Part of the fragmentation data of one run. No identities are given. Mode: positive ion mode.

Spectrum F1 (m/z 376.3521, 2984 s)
<pre>
358.4362   999;
359.4079   465;
332.3263   106;
123.1185   99;
341.3536   94;
293.2170   90;
319.2677   89;
316.3520   86;
302.2429   83;
368.2743   72;
277.1900   71;
209.1805   64;
134.1445   64;
244.1914   63;
340.3002   62;
237.2805   58;
242.8369   53;
306.3365   53
</pre>

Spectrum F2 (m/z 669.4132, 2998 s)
<pre>
499.2379   999;
555.2999   833;
611.3619   239;
500.2372   188;
113.0958   178;
556.3053   146;
387.0966   133;
443.1554   67;
428.7901   60;
445.2011   60;
100.1109   59;
550.7537   57;
324.6595   55;
205.8949   53;
421.4813   53;
510.2373   53;
201.1150   50
</pre>

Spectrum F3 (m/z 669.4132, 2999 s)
<pre>
611.4226   999;
651.5585   407;
652.3555   144;
650.6506   92;
488.5289   85;
475.2048   78;
612.8870   67;
469.0539   60;
295.3051   57;
489.4280   52;
657.1398   51;
571.5543   50;
250.2897   46;
625.4329   44;
633.5918   42;
544.5906   39;
609.5726   38;
567.4160   38
</pre>

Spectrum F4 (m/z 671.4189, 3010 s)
<pre>
613.5161   999;
612.5471   770;
653.6841   711;
614.6628   442;
615.7134   278;
652.8454   265;
611.5906   170;
583.6648   128;
654.5590   106;
573.6393   100;
490.5161   89;
559.8503   61;
659.9131   59;
541.3614   57;
626.7564   56;
353.3827   53;
636.6660   51;
662.1772   50
</pre>

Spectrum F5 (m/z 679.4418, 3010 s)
<pre>
605.3738   999;
549.3112   950;
661.4365   377;
606.3765   285;
550.3146   229;
493.2493   224;
662.4398   124;
495.2645   120;
551.3259   82;
494.2522   45;
496.2676   26;
552.3313   21
</pre>

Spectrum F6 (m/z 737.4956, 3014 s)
<pre>
184.0725   999;
639.4371   380;
661.4376   206;
605.3701   172;
185.0764   151;
126.1016   95;
549.3040   92;
327.1744   68;
668.6171   35;
208.0633   33;
488.9973   32;
363.3808   30;
526.8219   29;
319.7120   28;
401.1760   28;
409.2474   27;
114.9568   24
</pre>

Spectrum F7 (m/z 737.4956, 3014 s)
<pre>
679.4918   999;
639.5651   497;
183.9873   384;
719.7194   130;
720.5179   45;
661.6578   37;
718.6458   34;
693.5643   31;
611.5783   31;
677.6926   30;
674.9924   25;
612.4753   23
</pre>

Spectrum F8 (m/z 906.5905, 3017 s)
<pre>
286.9740   999;
647.5500   748;
888.2552   518;
649.6498   505;
627.5629   470;
889.7444   469;
429.1513   412;
888.9465   324;
848.7502   300;
846.7430   268;
628.5813   245;
862.8548   221;
847.8812   193;
341.1614   187;
625.3900   178;
650.6296   168;
605.6428   161;
643.7197   160
</pre>

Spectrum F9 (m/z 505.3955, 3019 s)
<pre>
487.5035   999;
488.3971   194;
496.7061   82;
469.5403   74;
447.4039   71;
486.6569   67;
449.3890   57;
445.3846   52;
433.3606   52;
281.3022   49;
497.4379   48;
417.2549   39;
351.1920   34;
431.4119   32;
283.2147   29;
443.4441   28;
429.4305   28;
293.2695   27
</pre>

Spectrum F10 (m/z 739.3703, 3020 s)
<pre>
184.0726   999;
598.4873   279;
641.4412   213;
185.0756   120;
312.2583   109;
311.2564   102;
95.0841   96;
155.0096   83;
329.1745   73;
211.0337   69;
319.9210   61;
467.9889   56;
121.0999   52;
109.0985   50;
403.2891   49;
91.0287   49;
332.8385   49;
733.6919   49
</pre>

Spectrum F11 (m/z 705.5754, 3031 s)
<pre>
184.0726   999;
185.0762   254;
186.0770   105;
124.9993   29
</pre>

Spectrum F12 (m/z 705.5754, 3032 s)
<pre>
183.9570   999;
184.9555   276;
687.6453   103;
185.9686   92;
686.5793   59
</pre>

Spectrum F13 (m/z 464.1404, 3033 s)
<pre>
343.0144   999;
361.0250   456;
431.0850   238;
342.0166   181;
341.0164   172;
149.0443   129;
359.0270   86;
147.0651   85;
360.0271   77;
151.0402   67;
429.4077   46;
95.0851   40;
149.0619   30;
121.1000   29;
335.2849   28;
405.3207   27;
427.7747   26;
214.0580   25
</pre>

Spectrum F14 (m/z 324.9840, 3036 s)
<pre>
307.3159   999;
306.3441   287;
265.1614   254;
308.3130   163;
289.3223   153;
267.2735   120;
283.3452   95;
279.2816   86;
169.1287   81;
208.9481   72;
177.0588   69;
235.1649   65;
137.1088   64;
179.1680   61;
253.2620   58;
269.3275   52;
191.2097   49;
123.0754   46
</pre>

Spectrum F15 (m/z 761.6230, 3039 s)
<pre>
184.0195   999;
185.0137   148;
743.8315   105;
703.6671   52;
744.5833   49;
702.5241   43;
576.6622   36
</pre>

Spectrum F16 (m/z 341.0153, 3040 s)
<pre>
341.0166   999;
324.9856   189;
326.9649   9;
95.0850   6;
109.1006   5
</pre>

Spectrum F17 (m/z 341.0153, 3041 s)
<pre>
324.9840   999;
285.2483   117;
323.2227   96;
267.2361   65;
95.1320   64;
109.1042   54;
97.0422   53;
249.3117   41;
325.9252   36;
81.0711   30;
123.1294   29;
111.0950   27;
73.0963   24
</pre>

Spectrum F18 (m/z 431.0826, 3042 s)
<pre>
343.0504   999;
342.0668   191;
341.0695   172;
361.0370   114;
360.0899   25
</pre>

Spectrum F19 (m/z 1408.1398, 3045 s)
<pre>
704.5962   999;
887.6476   749;
703.5881   710;
886.6411   473;
705.6097   358;
888.6534   328;
718.6774   40;
686.7106   35;
717.6555   34
</pre>

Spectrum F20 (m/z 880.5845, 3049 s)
<pre>
184.0724   999;
793.4712   228;
509.2018   194;
465.2320   146;
658.6188   66;
124.9988   62;
720.0741   50;
518.3766   48;
557.1177   47;
109.0855   45;
481.5480   43;
251.1497   43;
837.0750   41;
116.9648   38;
93.0695   37
</pre>

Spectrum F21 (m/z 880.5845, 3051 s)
<pre>
556.5745   999;
793.4854   254;
718.4238   136;
538.6457   85;
862.7230   70;
820.6508   61;
794.5953   58;
821.6257   56;
822.5470   34;
804.6491   33;
741.7729   28;
719.0812   24;
726.5875   24;
806.6818   21;
695.4491   20
</pre>

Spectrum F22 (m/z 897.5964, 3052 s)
<pre>
637.5901   999;
879.7206   490;
283.0430   333;
712.8212   307;
703.7414   216;
837.7126   187;
839.8223   161;
638.7322   154;
615.6101   147;
880.6510   140;
583.7156   114;
810.6892   109;
798.8088   90;
780.5132   83;
655.7239   83;
690.7462   82;
628.6878   81;
541.2870   73
</pre>

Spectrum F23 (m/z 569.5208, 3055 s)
<pre>
569.5218   999;
551.6544   378;
552.5557   177;
513.3775   165;
511.4321   159;
550.9611   145;
509.2272   67;
561.2240   54;
429.2028   47;
533.5331   46;
525.4981   39;
495.3286   37;
537.4964   35;
534.6896   31;
430.2662   31;
385.3097   29;
481.4422   27;
560.3201   25
</pre>

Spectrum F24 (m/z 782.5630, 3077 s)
<pre>
183.9785   999;
723.4904   528;
599.5312   82;
764.5983   51;
628.6598   47;
724.5786   32;
765.6190   31
</pre>

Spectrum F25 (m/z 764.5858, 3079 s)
<pre>
184.0726   999;
623.4993   167;
337.2722   123;
666.4569   107;
124.9995   29;
579.5200   24;
95.0847   23;
185.0764   21
</pre>

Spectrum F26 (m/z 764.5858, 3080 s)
<pre>
623.5385   999;
706.5894   303;
579.5687   249;
183.9807   98;
666.5423   79;
577.6008   40;
578.5918   39;
746.5072   34;
705.6852   26
</pre>

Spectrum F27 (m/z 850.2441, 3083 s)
<pre>
651.6187   999;
815.3661   342;
355.0491   291;
503.0914   118;
445.1341   101;
371.1675   87;
814.5289   84;
281.1182   83;
577.2208   81;
429.0980   75;
763.6394   68;
832.7047   67;
752.7052   62;
831.7199   55;
748.6520   54;
730.7348   49;
665.6569   45;
749.7125   44
</pre>

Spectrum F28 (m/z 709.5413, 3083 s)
<pre>
184.0726   999;
185.0763   415;
186.0771   306;
124.9993   60;
187.0804   35
</pre>

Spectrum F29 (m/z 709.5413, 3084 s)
<pre>
184.0072   999;
185.0054   408;
185.9913   303;
350.3264   59;
187.0005   46;
351.3157   40;
691.6578   33;
692.5263   29;
651.6186   29;
649.6446   28;
690.9846   20
</pre>

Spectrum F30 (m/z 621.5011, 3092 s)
<pre>
565.2861   999;
509.2045   405;
335.1740   175;
271.2301   144;
549.4839   140;
433.1741   119;
603.6269   96;
241.1270   84;
550.4748   69;
279.0621   45;
602.9477   42;
453.1949   40;
215.1022   36
</pre>

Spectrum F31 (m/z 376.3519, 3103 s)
<pre>
357.3652   999;
359.4258   786;
151.1474   538;
316.3587   453;
348.3961   440;
333.4032   311;
320.1556   283;
199.2051   255;
95.1145   247;
209.0817   239;
278.3279   229;
302.2729   229;
249.2855   228;
318.3294   198;
236.1724   169;
332.3313   160;
174.0486   151;
181.2291   143
</pre>

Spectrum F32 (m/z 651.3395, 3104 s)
<pre>
295.2290   999;
634.3342   866;
321.9755   533;
633.7012   204;
277.2238   127;
632.7360   56;
371.1078   43;
591.5675   34;
595.4927   27;
631.7374   21
</pre>

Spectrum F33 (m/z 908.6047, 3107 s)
<pre>
722.5884   999;
649.6285   416;
364.3459   159;
629.5925   115;
283.0276   102;
890.7816   95;
548.4569   93;
547.4280   70;
359.3744   63;
738.6401   62;
723.6017   58;
630.7610   41;
627.5714   41;
581.5825   40;
586.4155   35;
850.7569   29;
325.1578   26;
849.7661   26
</pre>

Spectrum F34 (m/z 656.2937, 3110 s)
<pre>
656.2958   999;
339.3268   79;
95.0847   70;
342.3708   56;
498.5288   50;
93.0695   49;
343.3685   45;
583.6725   43;
599.2481   43;
301.7838   43;
645.3359   42;
592.8124   42;
390.2188   42;
185.0248   42;
97.1015   41;
558.3870   41;
92.0575   41;
513.0560   41
</pre>

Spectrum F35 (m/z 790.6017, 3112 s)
<pre>
732.6371   999;
605.6312   622;
649.6093   224;
184.0321   146;
731.7122   132;
772.6469   113;
604.6432   83;
730.5984   82;
692.5664   75;
790.5958   50;
603.5972   48
</pre>

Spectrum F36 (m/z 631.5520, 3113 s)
<pre>
346.3427   999;
613.6202   771;
345.3133   703;
347.3458   307;
289.2513   263;
342.3578   253;
290.3144   245;
268.2697   241;
267.2632   225;
614.7223   215;
341.4089   214;
163.1134   199;
271.3000   180;
556.6228   165;
201.1582   148;
189.2090   137;
272.2141   136;
557.6373   130
</pre>

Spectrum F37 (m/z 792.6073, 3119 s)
<pre>
184.0726   999;
146.9813   299;
609.4813   187;
587.4995   99;
185.0762   64;
124.9993   34;
733.4742   33;
186.0769   24;
465.2334   21
</pre>

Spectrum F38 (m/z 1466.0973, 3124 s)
<pre>
733.6591   999;
732.6852   581;
734.6537   548;
747.6708   145;
748.6755   84;
746.6978   75;
1407.1462   55;
916.7196   53;
917.6969   40;
915.7378   29
</pre>

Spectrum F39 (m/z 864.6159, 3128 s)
<pre>
522.5212   999;
284.2940   220;
184.0724   120;
540.5318   102;
302.3029   79;
266.2838   68;
256.2610   56;
504.5185   52;
800.4427   37;
752.0896   36;
609.0134   34;
235.0504   32;
504.4367   31;
147.1193   29;
315.8600   26
</pre>

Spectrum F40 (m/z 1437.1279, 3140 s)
<pre>
732.5925   999;
915.6328   915;
705.6424   632;
916.6041   465;
733.5635   449;
706.6313   344;
746.6715   96;
747.6207   43;
719.6974   36;
720.7105   29;
888.7185   21;
835.6561   20
</pre>

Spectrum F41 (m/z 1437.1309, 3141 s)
<pre>
732.6146   999;
915.6437   987;
705.6534   649;
746.6412   88;
719.6714   40;
916.6140   21;
888.7141   20
</pre>

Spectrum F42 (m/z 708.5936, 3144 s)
<pre>
184.0726   999;
185.0764   323;
186.0771   234;
124.9993   28
</pre>

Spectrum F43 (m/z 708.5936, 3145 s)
<pre>
183.9745   999;
184.9690   373;
185.9551   271;
690.6555   64;
187.0554   29;
689.7207   23
</pre>

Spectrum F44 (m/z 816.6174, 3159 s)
<pre>
631.6619   999;
757.5460   519;
183.9868   386;
758.6616   316;
799.7542   276;
798.7480   199;
718.5545   169;
629.7073   155;
756.5545   123;
633.5760   85;
630.6697   81;
617.6758   48;
754.7820   34;
759.3238   28;
698.8000   26;
605.6998   24;
464.4285   23;
792.9283   21
</pre>

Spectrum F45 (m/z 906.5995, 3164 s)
<pre>
888.8425   999;
846.7033   817;
429.2204   389;
889.8386   265;
848.8188   211;
355.1179   194;
478.4236   191;
650.5744   167;
526.4829   154;
847.7486   135;
724.7065   120;
707.7536   116;
754.6794   112;
843.7480   110;
864.4233   110;
599.4437   108;
527.3788   97;
822.7112   91
</pre>

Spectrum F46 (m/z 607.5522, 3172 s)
<pre>
266.1984   999;
265.2007   858;
267.2093   548;
268.2127   352;
322.2886   318;
321.2547   221;
247.2159   198;
532.5474   195;
248.1959   174;
533.5999   158;
323.2561   157;
249.2527   132;
589.6099   115;
134.9855   115;
165.0628   93;
149.0404   85;
151.0169   77;
551.4712   75
</pre>

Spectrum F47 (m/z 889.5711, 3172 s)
<pre>
283.0177   999;
284.0211   294;
285.0221   196;
607.5552   91;
203.0520   82;
265.0070   70;
95.0848   59;
109.1006   34;
606.5523   32;
121.1008   22;
266.0103   21
</pre>

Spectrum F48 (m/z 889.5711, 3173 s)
<pre>
282.9812   999;
629.6161   523;
607.6099   368;
283.9805   318;
284.9985   206;
606.6678   134;
628.6110   103;
605.5951   100;
627.6396   72;
647.7175   69;
871.9186   68;
804.6015   46;
871.1666   33;
830.6991   25;
264.9807   24
</pre>

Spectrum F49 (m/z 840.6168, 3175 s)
<pre>
655.5771   999;
782.6212   652;
654.5314   203;
822.6589   169;
635.4074   143;
579.2512   135;
523.2166   81;
785.5254   80;
653.5830   76;
781.6591   76;
699.5315   58;
571.3982   56;
780.5419   52;
629.5812   46;
823.6418   43;
589.3993   35;
805.4905   34;
417.2137   25
</pre>

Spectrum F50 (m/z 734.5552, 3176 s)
<pre>
184.0157   999;
184.9831   256;
185.9754   101;
350.2408   37
</pre>

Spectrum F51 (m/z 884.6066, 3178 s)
<pre>
824.5869   999;
866.6861   912;
867.8669   379;
504.4032   305;
628.3751   300;
825.6382   282;
698.6326   247;
605.7759   221;
826.5840   210;
865.4758   187;
602.4789   178;
478.4616   150;
505.3104   136;
630.4451   127;
627.4467   121;
625.6339   117;
690.6876   115;
765.2045   110
</pre>

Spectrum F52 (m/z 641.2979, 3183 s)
<pre>
624.2383   999;
267.2343   741;
340.0263   328;
249.2400   47;
622.0952   34;
622.8145   23
</pre>

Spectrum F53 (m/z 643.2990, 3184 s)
<pre>
626.2899   999;
267.2102   437;
341.9571   211;
625.4144   183;
268.2378   168;
269.2047   162;
339.9706   80;
341.0562   62;
249.2832   46;
624.0949   21
</pre>

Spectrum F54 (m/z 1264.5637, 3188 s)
<pre>
1246.9811   999;
1172.8170   577;
1167.3344   557;
599.4582   554;
1165.2493   449;
828.2614   426;
576.5864   415;
657.5217   346;
668.8055   345;
1238.2083   345;
888.0084   331;
1051.7887   318;
1121.5521   311;
1185.1957   305;
780.7520   302;
688.6858   275;
400.1408   267;
1122.5563   255
</pre>

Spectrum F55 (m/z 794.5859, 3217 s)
<pre>
183.9650   999;
712.5897   310;
653.6935   281;
184.9788   165;
735.6432   90;
776.7535   82;
186.0321   81;
607.6564   74;
609.6712   61;
751.5804   59;
651.6556   58;
605.5917   42;
736.6348   41;
611.6105   41;
777.7400   40;
734.7323   38;
608.7441   38;
652.6721   33
</pre>

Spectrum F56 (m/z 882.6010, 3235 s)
<pre>
822.6236   999;
795.6049   664;
864.8455   312;
502.5159   244;
823.5990   239;
600.3641   208;
626.4849   207;
504.4049   206;
541.6285   196;
283.3093   177;
255.3212   170;
540.6585   138;
602.4885   129;
256.2596   125;
821.8939   120;
796.7261   117;
683.7513   109;
628.3758   99
</pre>

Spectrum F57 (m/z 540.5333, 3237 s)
<pre>
284.2937   999;
296.3300   449;
522.5699   443;
266.2831   418;
256.2626   411;
522.5071   352;
268.2988   323;
312.3251   246;
521.5473   98;
311.3123   92;
269.3021   81;
310.3091   64;
95.0849   62;
300.3252   59;
504.5584   56;
254.2836   55;
504.5013   53;
109.1008   50
</pre>

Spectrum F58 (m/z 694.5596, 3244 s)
<pre>
184.0725   999;
185.0761   284;
186.0770   110;
124.9993   41
</pre>

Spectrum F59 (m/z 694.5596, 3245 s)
<pre>
183.9895   999;
184.9787   280;
185.9537   118;
651.5496   20
</pre>

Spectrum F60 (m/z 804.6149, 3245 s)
<pre>
184.0725   999;
621.4816   705;
649.5163   399;
605.5471   325;
745.4745   245;
146.9812   182;
599.5003   93;
457.2009   64;
265.2512   47;
343.1938   29;
313.2717   29;
744.5014   26;
179.9821   23;
102.0541   22;
185.0766   21
</pre>

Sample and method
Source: Homo sapiens
MS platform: LTQ Orbitrap Velos
Sample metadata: treatment: MERS-CoV expressing RFP infection; method: lipidomics, positive mode; material: Calu-3 2B4 cells; time: 18 hours
Data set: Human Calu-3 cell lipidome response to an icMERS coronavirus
